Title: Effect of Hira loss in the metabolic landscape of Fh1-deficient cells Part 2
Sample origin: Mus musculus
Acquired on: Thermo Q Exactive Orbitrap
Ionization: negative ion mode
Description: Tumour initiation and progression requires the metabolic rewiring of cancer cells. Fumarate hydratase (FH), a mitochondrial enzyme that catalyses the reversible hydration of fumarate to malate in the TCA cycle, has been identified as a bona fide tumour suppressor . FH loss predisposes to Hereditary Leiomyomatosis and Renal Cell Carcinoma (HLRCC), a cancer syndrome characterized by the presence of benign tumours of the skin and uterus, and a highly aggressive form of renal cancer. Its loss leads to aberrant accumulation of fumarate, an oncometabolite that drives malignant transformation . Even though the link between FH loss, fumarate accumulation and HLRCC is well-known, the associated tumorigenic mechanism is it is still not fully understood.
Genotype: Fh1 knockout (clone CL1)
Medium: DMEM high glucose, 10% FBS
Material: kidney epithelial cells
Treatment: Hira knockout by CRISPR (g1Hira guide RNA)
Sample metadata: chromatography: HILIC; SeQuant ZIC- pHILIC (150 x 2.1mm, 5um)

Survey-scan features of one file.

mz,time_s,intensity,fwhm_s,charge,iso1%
101.061,869,7.1e6,8,-,-
237.008,869,1.4e6,9,1,7
96.970,874,5.6e6,15,-,-
338.989,878,2.0e6,58,-,-
101.061,879,7.1e6,24,-,-
87.045,879,1.2e6,63,-,-
453.067,881,4.3e6,9,1,15
226.030,881,2.8e6,9,1,3
551.044,881,1.3e6,9,1,17
521.984,883,1.3e6,33,-,-
96.970,892,4.7e6,10,-,-
96.970,897,4.5e6,71,-,-
101.061,902,6.9e6,27,-,-
116.929,903,1.2e6,150,-,-
145.098,909,1.2e6,5,-,-
145.098,916,6.3e6,10,1,6
237.125,916,1.2e6,166,1,14
101.061,927,6.7e6,15,-,-
196.976,935,1.4e6,8,1,3
101.061,936,6.5e6,5,-,-
91.022,937,2.4e6,27,-,-
173.104,941,9.5e6,14,1,7
115.077,941,2.5e6,139,-,-
93.035,941,1.6e6,55,-,-
87.045,942,1.2e6,154,-,-
101.061,950,6.6e6,5,-,-
101.061,965,6.2e6,6,1,6
93.035,976,1.6e6,27,-,-
101.061,985,6.8e6,15,-,-
91.022,985,2.4e6,15,-,-
101.061,990,6.7e6,24,-,-
96.970,994,2.5e6,9,-,-
96.970,1003,2.5e6,61,-,-
91.022,1005,2.4e6,28,-,-
115.077,1005,2.3e6,10,-,-
101.061,1013,6.5e6,14,-,-
101.061,1033,6.8e6,20,-,-
115.077,1034,2.3e6,131,-,-
91.022,1047,2.2e6,6,-,-
100.986,1059,4.6e6,4,-,-
80.012,1063,4.6e6,5,-,-
145.984,1070,2.8e6,9,-,-
507.836,1070,1.9e6,16,-,-
449.861,1070,1.8e6,14,-,-
613.801,1071,2.9e6,14,1,38
440.887,1071,1.8e6,18,-,-
601.807,1071,1.8e6,14,-,-
696.780,1071,1.4e6,14,-,-
228.943,1071,1.2e6,9,-,-
347.886,1073,4.1e7,15,1,5
144.975,1073,2.6e7,18,1,2
272.922,1073,1.5e7,19,1,4
484.851,1073,1.0e7,15,-,-
80.012,1073,9.5e6,10,-,-
378.887,1073,5.5e6,16,1,6
314.900,1073,3.6e6,15,-,-
771.744,1073,3.6e6,12,1,18
791.740,1073,3.6e6,10,1,15
453.851,1073,3.2e6,15,1,4
590.816,1073,2.9e6,15,-,-
526.827,1073,1.9e6,12,-,-
389.878,1073,1.9e6,14,-,-
402.884,1073,1.4e6,15,-,-
749.762,1073,1.2e6,11,-,-
568.834,1073,1.2e6,12,-,-
228.932,1074,1.7e8,19,1,2
162.960,1074,1.5e8,20,1,1
400.868,1074,1.4e8,15,1,5
294.904,1074,1.2e8,18,1,3
334.897,1074,1.1e8,18,1,4
188.939,1074,8.7e7,20,1,3
100.986,1074,7.3e7,22,1,1
166.957,1074,5.9e7,21,1,2
122.968,1074,5.1e7,21,1,1
440.861,1074,4.2e7,16,1,5
367.883,1074,3.7e7,15,1,5
268.925,1074,3.3e7,18,1,2
184.968,1074,2.6e7,21,1,3
312.915,1074,1.6e7,18,1,4
206.950,1074,1.6e7,20,1,4
546.825,1074,1.5e7,15,1,8
559.815,1074,9.2e6,14,1,12
632.793,1074,4.5e6,12,1,12
348.388,1074,4.2e6,14,2,46
401.370,1074,3.9e6,12,-,-
96.988,1074,3.8e6,17,-,-
356.905,1074,3.2e6,18,-,-
416.900,1074,2.6e6,18,-,-
844.723,1074,2.4e6,11,1,18
362.892,1074,2.0e6,18,-,-
482.872,1074,1.7e6,14,-,-
246.943,1074,1.5e6,18,-,-
537.833,1074,1.5e6,7,-,-
707.772,1074,1.3e6,12,-,-
612.798,1075,3.4e7,15,-,-
506.833,1075,3.0e7,16,-,-
824.727,1075,2.1e7,12,1,12
718.762,1075,1.1e7,14,1,9
140.978,1075,9.1e6,22,-,-
665.780,1075,8.0e6,12,1,11
